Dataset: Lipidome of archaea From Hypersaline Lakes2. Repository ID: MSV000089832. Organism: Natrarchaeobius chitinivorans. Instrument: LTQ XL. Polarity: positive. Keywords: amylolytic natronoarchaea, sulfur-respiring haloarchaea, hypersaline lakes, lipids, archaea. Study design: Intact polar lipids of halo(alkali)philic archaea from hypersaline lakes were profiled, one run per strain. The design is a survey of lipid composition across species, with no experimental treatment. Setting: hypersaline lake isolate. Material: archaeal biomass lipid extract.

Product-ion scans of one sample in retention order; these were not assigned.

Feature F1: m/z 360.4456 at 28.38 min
222.2899 18
343.2881 100

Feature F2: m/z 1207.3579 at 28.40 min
986.7101 26
1181.1350 34
1182.3572 54
1186.2408 29
1188.0391 43
1188.6713 100
1189.5320 72
1204.1963 28
1204.9226 41
1205.6825 26

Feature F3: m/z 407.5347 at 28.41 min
89.0182 14
133.1612 42
177.1941 16
239.2208 64
339.3418 10
341.0581 6
362.4481 100
363.3991 22
389.1410 21
390.1086 6

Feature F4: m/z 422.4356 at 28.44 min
239.1238 54
341.3976 42
353.1253 46
374.3509 34
374.9778 36
376.2950 41
377.0319 31
403.3684 100
404.3985 34
405.3042 78

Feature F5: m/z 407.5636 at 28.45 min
239.1960 2
360.4036 100
361.4365 25

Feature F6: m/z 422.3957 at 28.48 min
239.1312 76
341.3997 58
353.0821 62
375.1476 58
376.2431 48
377.1616 40
403.4284 100
404.4767 61
405.3020 85
420.4278 45

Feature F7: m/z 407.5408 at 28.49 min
360.3554 100
361.3300 22

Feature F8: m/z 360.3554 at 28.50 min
343.0214 19
344.5733 100
345.3694 45

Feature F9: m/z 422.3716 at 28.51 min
341.2998 59
353.0508 74
361.1239 37
375.1538 49
376.3339 62
377.1895 33
403.4883 100
404.3460 38
405.2278 84
420.4717 49

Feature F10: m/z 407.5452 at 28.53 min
239.1872 1
360.3483 100
361.4250 26
389.3493 1

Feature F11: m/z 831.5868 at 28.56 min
177.1926 42
265.2269 55
309.3337 49
329.2321 99
353.3248 78
397.2993 55
441.3578 49
635.5063 100
743.4219 52
787.6341 52

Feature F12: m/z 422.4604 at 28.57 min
239.2527 40
285.0670 22
341.3989 37
352.9248 35
375.1309 50
376.2694 33
403.4137 100
404.4960 33
405.3319 99
420.3425 36

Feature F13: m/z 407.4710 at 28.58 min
360.3787 100
389.2243 1

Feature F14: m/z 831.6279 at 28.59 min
265.2018 52
285.3462 91
309.3112 56
329.3290 93
353.3060 35
397.3873 47
485.3801 52
635.4752 100
743.6411 38
787.7048 71

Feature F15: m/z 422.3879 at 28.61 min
239.1976 61
353.1639 59
355.2318 39
375.3078 57
376.6818 48
385.3850 24
403.3121 100
404.4410 56
405.2133 63
420.2665 42

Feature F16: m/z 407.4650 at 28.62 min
360.3945 100
361.3685 24
362.4330 3

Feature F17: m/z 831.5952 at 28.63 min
265.2818 74
285.2330 87
309.2287 79
329.1859 88
353.3080 64
397.3289 58
441.2544 49
635.4771 100
743.6324 89
787.5842 99

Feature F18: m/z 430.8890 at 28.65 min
227.0694 36
294.9768 37
362.8759 100
363.9033 7
366.3364 5
383.4548 6
384.3401 5
411.4132 4
412.1548 14
413.2583 10

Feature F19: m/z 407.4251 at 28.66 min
239.1546 79
254.1579 20
271.1386 25
330.0937 22
359.3427 39
363.4285 35
389.0407 100
389.9354 41
391.3711 68
405.3068 34

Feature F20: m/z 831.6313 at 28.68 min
177.2059 33
221.1612 29
265.1892 66
309.2957 43
353.3245 47
397.2643 46
441.4133 29
635.4379 100
743.5934 61
787.5423 39

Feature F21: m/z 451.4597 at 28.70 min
133.1329 47
177.1479 38
221.1413 10
257.2620 52
265.2447 10
283.2509 100
284.3443 13
301.2130 29
363.4442 13
407.3907 11

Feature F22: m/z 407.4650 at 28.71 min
239.2751 1
360.4431 100
362.4035 4
389.2273 2

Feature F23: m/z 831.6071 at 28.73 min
177.2012 41
265.2565 57
309.1924 61
329.3235 92
353.2130 65
397.3992 54
441.3045 43
635.3614 100
743.5167 62
787.6816 75

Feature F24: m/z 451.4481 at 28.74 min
133.1034 44
177.1472 34
221.2382 8
257.2488 49
265.1423 9
283.2636 100
284.3145 11
301.1773 29
302.3130 6
407.4660 11

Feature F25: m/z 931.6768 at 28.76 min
265.1953 33
309.2766 51
341.2767 73
353.3242 56
385.4202 100
397.4047 69
485.3122 38
679.3987 72
843.6360 37
887.6848 68

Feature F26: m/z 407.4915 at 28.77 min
360.3745 100
361.3662 23
362.4491 3

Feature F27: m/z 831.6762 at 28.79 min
221.1294 52
265.2670 78
285.2991 85
309.2549 66
329.1757 71
353.2641 52
397.3564 45
635.4617 100
743.5455 45
787.6583 47

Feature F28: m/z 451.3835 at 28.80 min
133.1295 39
213.1699 4
221.2181 11
239.2234 4
257.2843 49
265.1998 7
283.2641 100
301.2018 28
302.2971 5
407.3833 11

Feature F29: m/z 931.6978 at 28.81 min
265.2945 63
309.2751 53
341.3235 100
353.3624 64
385.2526 97
441.2612 39
485.2781 43
679.5240 89
843.5576 51
887.6688 69

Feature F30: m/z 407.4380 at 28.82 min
360.3946 100
361.4422 25

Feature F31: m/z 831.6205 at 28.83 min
177.0446 42
221.1452 48
265.2626 86
285.2720 65
309.2029 84
329.3002 69
397.3771 62
635.4929 100
743.6315 59
787.5100 65

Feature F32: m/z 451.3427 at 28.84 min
133.1184 44
177.2031 38
221.0583 9
257.2727 55
265.2959 10
283.2428 100
301.2003 33
302.3148 6
363.4104 16
407.3935 12

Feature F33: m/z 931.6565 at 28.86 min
265.2207 49
309.3297 58
341.2444 72
353.2791 42
385.2238 100
397.2777 58
441.3357 43
529.3845 42
679.5153 90
887.6582 58

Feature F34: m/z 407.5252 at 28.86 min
360.3705 100
361.3742 23
389.2917 1

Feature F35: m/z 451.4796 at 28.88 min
177.2220 38
221.1284 10
257.2355 50
258.2536 9
265.1343 11
283.2582 100
284.2342 10
301.2153 29
363.3879 13
407.4154 13

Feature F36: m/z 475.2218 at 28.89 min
221.2321 14
243.2539 21
251.8463 16
265.2264 14
340.2439 100
340.9698 46
348.9315 51
459.2762 17
466.3677 31
466.9906 11

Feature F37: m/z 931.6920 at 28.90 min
265.1907 59
309.1870 60
341.3842 61
385.3570 100
397.3398 39
441.4131 35
485.3516 37
679.4910 67
843.6474 39
887.7546 65

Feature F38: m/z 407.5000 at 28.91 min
360.4382 100
361.4418 22
389.1236 1
407.4992 2

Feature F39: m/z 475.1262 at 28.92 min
133.1191 6
199.1895 7
243.1372 10
251.8051 9
340.4223 100
348.9028 36
355.9184 7
385.2750 6
459.4036 15
466.5065 30

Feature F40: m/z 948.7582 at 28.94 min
265.3000 3
309.2596 3
341.3456 5
353.2424 4
385.3212 6
397.2884 4
679.5987 5
929.6635 10
931.7206 100
932.7735 44

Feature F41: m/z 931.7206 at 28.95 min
265.2157 54
309.2181 47
341.4043 60
353.3832 71
385.3030 76
397.2719 56
441.2330 42
679.4007 100
843.7864 36
887.7596 59

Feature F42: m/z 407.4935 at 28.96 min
360.3496 100
361.4027 25
362.4407 3
389.0624 1

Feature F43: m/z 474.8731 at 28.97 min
133.0964 7
199.2371 9
221.2422 12
243.2877 13
340.4099 100
341.3418 11
348.7309 27
349.4144 10
459.3071 12
466.5118 25

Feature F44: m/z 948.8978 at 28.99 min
265.1367 4
309.2615 6
341.3557 5
353.2322 4
385.2900 7
397.1943 4
679.5446 5
929.7449 18
931.5627 100
932.6807 45

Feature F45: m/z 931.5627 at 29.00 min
265.2572 33
309.3124 56
341.2252 62
353.2709 52
385.3046 92
441.4105 32
485.4554 45
679.5200 100
843.6819 54
887.6490 37

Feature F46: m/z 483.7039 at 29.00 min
349.0076 2
465.4906 1
474.1136 16
475.1401 100
476.0940 10

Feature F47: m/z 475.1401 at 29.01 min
177.1276 16
199.2451 29
229.9090 20
243.0895 25
265.3019 20
341.3582 36
348.8998 100
377.8536 18
459.4967 24
466.5516 69

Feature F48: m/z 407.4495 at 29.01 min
360.4130 100
361.4291 25
362.4323 3
389.2278 1

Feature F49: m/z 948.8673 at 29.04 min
265.1358 6
309.2970 7
341.3604 5
353.3040 5
385.2014 7
679.5013 8
929.7195 52
930.9033 32
931.7504 100
932.7148 50

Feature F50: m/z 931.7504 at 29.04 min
265.1848 82
309.2263 60
353.4033 80
385.2240 100
397.3381 77
485.4776 61
529.2473 59
679.4329 89
843.8743 66
887.6537 70

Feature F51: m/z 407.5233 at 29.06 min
360.4335 100
362.4111 3
389.0763 1
405.8622 1

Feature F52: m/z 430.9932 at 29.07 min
227.0488 30
295.0181 32
362.9308 100
364.0550 5
366.3791 3
383.2422 4
384.2988 4
385.3875 2
412.0254 14
413.2178 6

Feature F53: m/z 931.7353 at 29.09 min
221.2467 48
265.1261 64
309.2670 73
341.2847 43
353.2958 69
385.4310 56
397.3794 78
441.3073 66
573.4617 43
679.4678 100

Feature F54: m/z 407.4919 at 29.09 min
360.3846 100
361.3858 25
362.3747 4
389.1772 1

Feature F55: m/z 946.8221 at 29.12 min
265.1981 3
309.2596 4
339.2594 4
383.3331 3
397.2795 3
679.5935 4
885.5871 3
929.6707 100
930.7071 44
931.7635 11

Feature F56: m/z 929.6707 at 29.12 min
265.2628 43
309.2856 65
339.2573 100
353.4023 57
383.2429 51
397.3057 66
441.3835 53
679.3386 70
841.7020 68
885.5354 59

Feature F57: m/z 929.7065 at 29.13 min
265.2944 47
309.2329 55
339.2130 71
353.4247 46
383.2861 53
441.3814 55
573.4800 48
679.5653 100
841.5928 50
885.6097 68

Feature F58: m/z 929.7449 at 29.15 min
221.0795 71
265.2201 62
309.3289 73
339.2798 90
353.3261 70
383.4656 72
397.3427 76
529.3414 56
679.5948 100
841.6602 77

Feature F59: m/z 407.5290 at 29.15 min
271.0687 2
361.4386 100
362.4176 13
363.3641 2
389.0100 4
391.2848 2
396.9791 1

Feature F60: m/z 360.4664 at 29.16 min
333.5675 100
343.1953 67
344.4047 42

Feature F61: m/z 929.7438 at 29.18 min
265.1039 42
339.3967 62
353.4006 40
383.2980 52
397.2845 35
441.2679 37
485.4177 34
679.4469 100
841.7010 63
885.6838 70

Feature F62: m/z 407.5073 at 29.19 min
360.3957 100
361.3857 26
362.2937 4

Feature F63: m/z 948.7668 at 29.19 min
265.2466 4
309.3393 5
339.4128 4
353.2457 4
383.3657 4
679.5349 5
929.6729 100
930.6891 54
931.7079 38
932.7584 11

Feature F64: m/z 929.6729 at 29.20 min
309.2051 62
339.3743 55
353.3398 45
383.3324 54
397.1882 40
441.4827 39
485.4313 36
679.4501 100
841.6994 63
885.7134 82

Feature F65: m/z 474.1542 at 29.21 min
207.7670 15
221.2316 15
243.2737 23
251.7694 27
340.2175 100
340.8899 31
348.7216 53
349.4196 16
459.3297 9
465.4753 9

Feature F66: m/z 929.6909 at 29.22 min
265.1756 40
309.3309 55
339.4127 45
353.2653 52
383.2794 41
397.3679 44
441.3928 40
679.5766 100
841.6135 63
885.6288 78

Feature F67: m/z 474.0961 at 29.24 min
199.1695 8
221.2551 12
229.7651 9
243.1617 12
251.8195 24
295.8235 9
340.3908 100
348.8930 50
459.3969 8
465.4671 9

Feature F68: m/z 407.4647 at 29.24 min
271.0955 1
348.3065 1
361.4162 100
389.2380 4
391.2563 1
397.2505 2

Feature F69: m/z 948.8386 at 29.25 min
265.2165 4
309.3749 4
339.2742 4
353.2972 4
441.3647 3
679.5093 5
929.5693 100
930.6714 52
931.7028 23
932.7129 7

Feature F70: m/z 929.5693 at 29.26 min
221.2267 46
265.2831 57
309.3327 79
339.3311 68
353.2937 52
383.2285 79
397.3426 52
679.4534 100
841.6741 77
885.6184 83

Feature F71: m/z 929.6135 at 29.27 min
221.1012 55
265.1698 61
309.3663 55
339.2584 68
353.2850 67
383.3362 68
397.2901 45
679.5224 100
841.6508 72
885.7083 76

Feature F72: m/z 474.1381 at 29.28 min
199.1610 9
207.7904 10
221.2489 10
229.8089 10
243.2669 16
251.8131 21
295.8349 8
340.3868 100
348.8670 50
465.4155 8

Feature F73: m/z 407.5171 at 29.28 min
273.1351 19
340.8026 21
349.2854 18
363.4454 32
388.1989 23
389.1453 100
390.3624 22
391.2201 54
397.4111 42
405.4606 100

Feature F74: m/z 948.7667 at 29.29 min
265.1464 4
309.3075 4
339.2918 5
353.3400 4
383.2687 4
679.5234 5
929.6970 100
930.6929 52
931.7396 23
932.7881 5

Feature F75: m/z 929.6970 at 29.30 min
265.2567 48
339.4053 59
353.2883 41
383.3804 49
397.4078 48
441.3520 41
485.3885 42
679.4412 100
841.7969 53
885.4951 64

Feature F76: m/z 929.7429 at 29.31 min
265.1715 38
309.3404 36
339.3173 67
353.3738 52
383.4708 56
397.2570 48
485.3788 49
679.5192 100
841.5599 38
885.6339 60

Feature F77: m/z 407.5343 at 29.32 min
360.3923 100
361.4506 25
362.5246 3

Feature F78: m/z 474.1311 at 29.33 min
221.2476 12
229.8175 8
243.1262 19
251.7986 20
287.2612 6
295.7863 7
340.4196 100
348.8883 56
459.3684 8
465.5515 11

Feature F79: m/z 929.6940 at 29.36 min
265.1095 52
309.3301 37
353.2989 43
383.4400 60
397.3311 60
441.4150 42
529.2969 29
679.5524 100
841.5815 56
885.6232 59

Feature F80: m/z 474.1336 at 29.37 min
229.7926 11
243.1686 20
251.7552 20
265.2188 6
295.7987 8
340.4052 100
341.3974 5
348.8643 53
459.3974 7
465.3943 9

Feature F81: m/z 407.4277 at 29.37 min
360.3855 100
389.1801 1

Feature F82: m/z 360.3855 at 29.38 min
343.0676 100

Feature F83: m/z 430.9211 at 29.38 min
227.0647 24
295.0134 27
362.9294 100
364.0345 4
366.3756 2
383.3090 3
384.2802 4
385.3985 2
412.0866 9
413.2248 4

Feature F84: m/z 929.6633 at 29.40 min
265.3062 69
309.2603 93
339.2956 84
383.1804 63
397.2939 61
441.2662 65
485.3610 69
679.4197 100
841.6575 70
885.5528 83

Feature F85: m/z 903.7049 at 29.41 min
265.2383 57
309.2262 46
313.3770 67
353.2438 48
357.1348 61
397.3392 37
441.4189 36
679.4901 100
815.6107 54
859.5803 55

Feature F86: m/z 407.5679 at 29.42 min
360.3819 100
361.4295 26
388.9733 1

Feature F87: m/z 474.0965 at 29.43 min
133.0811 5
221.1869 11
243.2755 17
251.8125 18
265.2492 5
295.7201 7
340.4061 100
348.9518 48
459.4194 7
465.3460 6

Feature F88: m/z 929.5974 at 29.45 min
221.2070 41
265.1677 75
309.2729 64
353.3199 68
383.3450 46
397.2473 52
441.3732 35
679.5016 100
841.5120 68
885.5659 86

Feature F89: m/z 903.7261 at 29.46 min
265.2871 58
313.3704 52
353.3047 39
357.3104 100
397.4352 45
529.3454 34
679.3530 68
680.4707 35
815.7842 40
859.6595 52

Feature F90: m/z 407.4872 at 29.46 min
360.3565 100
361.4281 22
362.4469 3

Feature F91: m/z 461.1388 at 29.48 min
133.1249 15
177.1433 16
221.2711 27
251.8214 25
265.1293 16
313.3390 17
319.7287 15
348.9338 85
357.2299 16
452.4458 100

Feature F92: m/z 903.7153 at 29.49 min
265.1259 41
309.3400 44
313.2330 52
353.2975 39
357.4009 76
397.2388 48
441.4094 38
679.4678 100
815.5723 58
859.5757 68

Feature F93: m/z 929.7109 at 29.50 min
265.2397 71
309.2505 51
339.3372 72
353.2495 55
383.3371 81
397.2922 59
441.3170 55
485.4381 44
679.4426 100
841.7238 76

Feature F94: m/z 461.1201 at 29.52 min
133.0759 6
207.7959 6
221.1919 12
251.7780 9
319.9576 7
340.3804 100
348.7790 30
357.3031 8
363.9405 6
452.5085 39

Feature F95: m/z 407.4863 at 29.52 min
360.3610 100
361.3685 24
362.4055 4

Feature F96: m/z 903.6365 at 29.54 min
265.3160 66
309.3152 60
313.3661 71
353.2657 68
357.3669 88
441.4283 52
573.3391 34
679.4799 100
815.5571 54
859.6619 57

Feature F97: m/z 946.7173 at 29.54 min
265.2931 4
309.1928 4
383.2118 4
441.3425 4
679.4658 5
927.6738 5
929.6846 100
930.6936 46
943.8056 11
944.7795 6

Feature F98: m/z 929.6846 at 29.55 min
221.0787 53
265.2260 56
309.2035 75
339.4052 57
383.3360 63
441.2863 60
485.4523 58
679.4684 87
841.5373 59
885.5768 100

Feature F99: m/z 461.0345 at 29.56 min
133.1428 6
199.2467 8
221.2089 11
243.2147 12
251.7342 10
265.3138 7
340.3912 100
341.6743 7
348.9328 34
452.5066 38

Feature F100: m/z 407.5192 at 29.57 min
360.3473 100
361.3893 24
389.1002 1

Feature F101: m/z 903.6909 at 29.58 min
265.2498 50
309.2700 36
313.1801 68
353.3000 49
357.3156 100
441.4206 31
485.3474 32
679.5501 72
815.5206 57
859.6313 59

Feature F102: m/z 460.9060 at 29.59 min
221.2819 14
243.2406 17
265.2941 9
313.3280 8
340.2288 100
340.8957 32
348.9195 47
363.9329 9
452.3734 34
453.0788 9

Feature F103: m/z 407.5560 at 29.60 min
360.3596 100
361.3719 24
362.4391 3

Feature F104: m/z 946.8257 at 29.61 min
265.1931 4
309.3024 5
339.3102 4
353.1885 4
441.2643 4
679.4327 5
927.8357 6
929.6035 100
930.6168 42
944.7886 11

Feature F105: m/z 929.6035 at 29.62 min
265.3177 84
309.3052 82
339.3640 77
353.3212 48
383.2786 97
397.3127 58
441.2496 56
679.4617 100
841.7171 84
885.7236 63

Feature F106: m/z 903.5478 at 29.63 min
221.2382 50
265.1324 57
309.2126 57
313.3499 61
353.3510 58
357.2066 100
529.4445 44
679.4166 99
815.7126 62
859.6130 54

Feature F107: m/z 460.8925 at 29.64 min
133.1054 17
199.2341 21
221.2573 29
243.1505 30
251.7737 24
265.2479 19
313.3231 18
348.9282 89
364.0475 21
452.4997 100

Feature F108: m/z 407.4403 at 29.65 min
360.3673 100
361.3863 24
362.4195 3
389.1410 1
405.8042 1

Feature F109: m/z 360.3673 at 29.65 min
293.3930 11
317.3280 67
343.0165 100

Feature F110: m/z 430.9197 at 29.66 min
227.0278 20
294.9101 24
361.2176 1
362.9895 100
364.0652 6
366.4186 2
383.3490 2
384.3242 3
412.2933 5
413.2254 4

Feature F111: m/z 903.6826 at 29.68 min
265.1910 55
309.3136 92
353.2880 50
357.2857 100
397.2975 62
485.4016 45
529.2879 36
679.5052 96
815.5598 65
859.7839 63

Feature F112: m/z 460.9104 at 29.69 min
199.2541 7
221.2740 10
243.1605 9
251.7466 9
265.1910 7
313.2964 7
319.9312 8
340.4189 100
348.9297 35
452.5196 30

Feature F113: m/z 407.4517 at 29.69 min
360.4396 100
389.0257 1

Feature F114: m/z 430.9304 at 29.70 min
227.0193 22
294.9429 23
361.3064 2
362.9145 100
364.0310 6
383.3079 3
384.2403 3
385.1519 1
412.0565 8
413.2773 3

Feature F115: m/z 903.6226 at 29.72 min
221.2087 50
265.1702 43
309.1998 49
313.2600 67
353.2300 62
357.2414 81
397.2682 51
679.6342 100
815.5568 54
859.5960 84

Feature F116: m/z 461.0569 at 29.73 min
199.2321 7
221.2550 11
243.2728 11
251.8092 9
313.3437 8
340.4068 100
348.9148 39
363.9981 7
452.3418 30
453.0030 12

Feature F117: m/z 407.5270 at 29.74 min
360.4171 100
361.4047 25
389.0869 2

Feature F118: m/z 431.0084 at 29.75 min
227.0586 22
295.0006 24
362.8979 100
363.9756 6
366.3612 2
383.3394 3
384.3300 3
411.4368 2
412.1410 7
413.1980 3
